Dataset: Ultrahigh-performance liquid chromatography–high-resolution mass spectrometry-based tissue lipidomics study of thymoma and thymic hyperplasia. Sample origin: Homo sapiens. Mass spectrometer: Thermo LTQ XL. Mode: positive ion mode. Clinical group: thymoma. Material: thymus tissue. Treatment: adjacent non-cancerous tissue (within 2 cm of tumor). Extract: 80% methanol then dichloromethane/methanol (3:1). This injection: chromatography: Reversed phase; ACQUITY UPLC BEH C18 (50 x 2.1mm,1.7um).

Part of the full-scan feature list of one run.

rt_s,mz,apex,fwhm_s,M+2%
520,636.554,4.3e4,17,-
521,129.101,2.9e3,11,-
523,1007.791,5.9e3,22,-
523,700.525,3.7e3,9,-
524,198.696,4.2e3,10,-
524,611.606,3.0e3,8,-
525,520.506,1.1e4,15,-
526,734.528,2.0e4,16,-
526,822.539,3.2e3,10,-
526,560.499,3.0e3,11,-
527,734.628,1.1e4,16,-
527,734.517,9.1e3,18,-
527,734.490,8.7e3,13,-
527,734.703,4.6e3,6,-
527,734.431,3.0e3,10,-
528,850.534,8.8e3,14,-
529,756.548,1.7e4,11,12
529,735.534,1.4e4,8,-
529,183.644,7.1e3,16,-
529,814.555,5.7e3,22,-
529,965.781,3.2e3,41,-
529,984.513,2.9e3,19,-
529,610.528,2.8e3,19,-
530,735.596,2.2e4,10,-
530,801.565,7.4e3,10,-
530,753.585,3.7e3,17,-
530,183.895,3.1e3,15,-
531,734.663,7.2e3,14,-
531,198.701,6.1e3,15,-
531,640.621,4.6e3,19,-
531,735.511,4.4e3,16,-
531,918.521,3.6e3,16,-
531,146.080,3.2e3,5,-
532,734.456,3.8e3,12,-
533,735.545,1.4e4,8,-
533,731.640,5.3e3,16,-
533,802.568,3.6e3,14,-
534,283.741,8.3e3,36,-
534,963.764,7.2e3,25,-
534,731.579,7.0e3,15,-
534,198.698,6.0e3,16,-
534,934.730,5.0e3,49,-
534,735.619,4.1e3,15,-
534,735.514,3.7e3,7,-
535,760.534,1.9e4,7,22
535,792.550,1.7e4,12,10
535,196.813,1.0e4,8,-
535,760.699,7.8e3,15,-
535,794.781,4.7e3,10,-
535,760.376,3.7e3,10,-
535,815.558,3.6e3,23,-
535,760.928,3.1e3,7,-
536,760.631,2.4e4,16,-
536,761.547,1.6e4,10,-
536,760.485,9.5e3,16,-
536,768.548,7.4e3,12,-
536,760.742,6.7e3,13,-
536,760.445,6.0e3,18,-
536,794.789,4.3e3,48,-
536,760.849,3.9e3,13,-
536,429.292,3.9e3,17,-
536,760.248,3.3e3,8,-
536,965.901,3.1e3,15,-
536,761.695,2.9e3,5,-
536,784.570,2.8e3,13,-
537,762.568,7.8e3,9,-
537,273.493,6.7e3,13,-
537,760.383,5.8e3,11,-
537,198.694,4.4e3,11,-
537,798.537,3.7e3,11,-
537,761.712,3.4e3,9,-
537,760.312,3.4e3,13,-
537,771.575,3.0e3,7,-
537,760.867,2.8e3,5,-
537,760.915,2.8e3,6,-
538,190.148,1.2e4,17,-
538,196.815,1.1e4,14,-
538,944.536,5.1e3,15,-
538,916.540,3.6e3,15,-
538,935.734,3.4e3,34,-
538,760.289,3.4e3,14,-
538,190.273,3.3e3,12,-
538,760.301,3.1e3,9,-
539,761.612,3.3e4,15,-
539,564.533,1.1e4,12,-
539,190.399,5.1e3,18,-
539,198.701,4.4e3,50,-
539,760.879,3.8e3,9,-
539,965.919,3.4e3,15,-
539,795.562,2.9e3,14,-
539,265.195,2.9e3,13,-
540,760.551,5.0e4,15,-
540,760.538,3.0e4,8,-
540,782.563,2.6e4,13,-
540,760.639,1.7e4,17,29
540,876.550,1.6e4,15,16
540,760.656,1.4e4,16,18
540,848.555,5.8e3,14,-
540,429.300,4.6e3,15,-
540,241.482,2.8e3,15,-
541,760.500,8.9e3,11,-
541,760.713,6.7e3,16,-
541,760.461,6.4e3,15,-
541,760.754,4.8e3,17,-
541,760.858,3.0e3,13,-
542,760.469,7.0e3,14,-
542,761.669,5.1e3,10,-
542,760.408,4.8e3,14,-
542,760.838,3.4e3,8,-
542,761.465,2.8e3,16,-
542,167.154,2.8e3,59,-
543,760.621,4.8e4,16,-
543,761.549,1.9e4,7,-
543,760.343,4.0e3,12,-
543,609.590,3.7e3,15,-
543,618.191,3.3e3,20,-
543,784.638,3.1e3,16,-
544,836.612,1.7e4,15,-
544,198.699,6.0e3,7,-
544,1010.529,3.8e3,18,-
544,937.750,3.7e3,5,-
545,757.621,3.4e4,14,-
545,960.746,9.8e3,39,-
545,655.467,4.5e3,10,-
545,331.339,4.2e3,38,-
545,761.672,4.0e3,19,-
545,936.746,3.7e3,43,-
545,810.641,3.6e3,6,-
545,952.657,2.8e3,17,-
545,146.117,2.8e3,59,-
546,639.493,8.5e3,11,-
546,786.624,4.4e3,14,-
547,783.633,4.6e3,20,-
547,991.797,3.2e3,22,-
547,771.605,3.0e3,13,-
549,944.751,3.6e3,62,-
549,702.541,3.0e3,14,-
549,640.497,2.8e3,16,-
550,988.777,1.7e4,33,30
550,196.812,7.6e3,5,-
550,191.085,3.1e3,29,-
551,550.553,6.5e3,11,-
553,760.622,1.1e4,9,-
553,582.580,6.4e3,11,-
553,102.125,5.5e3,12,-
553,567.551,4.8e3,15,-
553,102.129,4.4e3,4,-
553,198.705,4.1e3,7,-
554,636.555,1.3e4,12,-
557,566.548,1.4e4,14,-
558,550.626,5.7e3,43,-
558,809.649,3.9e3,16,-
559,736.540,3.6e3,44,-
562,600.517,3.6e3,54,-
562,760.558,3.4e3,9,-
564,174.160,7.6e4,11,-
564,945.755,3.1e3,24,-
565,582.591,1.1e4,15,-
565,813.616,1.0e4,17,-
565,692.520,7.0e3,15,-
566,787.633,1.5e4,12,-
566,537.533,5.8e3,13,-
566,787.545,4.6e3,15,-
567,786.567,2.5e4,8,13
567,786.641,1.9e4,15,17
567,809.582,5.9e3,12,-
567,970.554,2.8e3,13,-
569,789.607,5.5e4,16,-
569,786.631,3.0e4,12,11
569,812.613,2.2e4,19,-
569,786.692,4.7e3,18,-
569,874.571,2.8e3,18,-
570,786.664,1.0e4,13,-
570,786.528,1.0e4,12,-
570,902.566,7.4e3,17,-
571,808.578,1.4e4,16,-
571,840.572,3.6e3,17,-
572,962.762,1.1e4,74,-
572,196.652,5.8e3,17,-
572,198.704,4.0e3,9,-
572,592.565,3.4e3,18,-
572,750.585,3.3e3,17,-
572,196.903,3.2e3,18,-
572,990.797,3.2e3,10,-
573,787.567,9.6e3,7,-
573,788.582,4.0e3,12,-
573,682.361,2.9e3,49,-
574,972.784,4.3e3,28,-
574,130.122,3.7e3,30,-
574,786.755,2.8e3,9,-
575,787.646,6.5e3,7,-
575,198.695,2.8e3,24,-
576,787.557,5.1e3,10,-
576,488.392,4.8e3,35,-
576,429.310,3.1e3,21,-
577,748.584,4.8e4,16,-
577,745.619,3.3e3,15,-
578,275.277,4.0e3,101,-
578,740.518,3.0e3,18,-
578,780.633,2.8e3,28,-
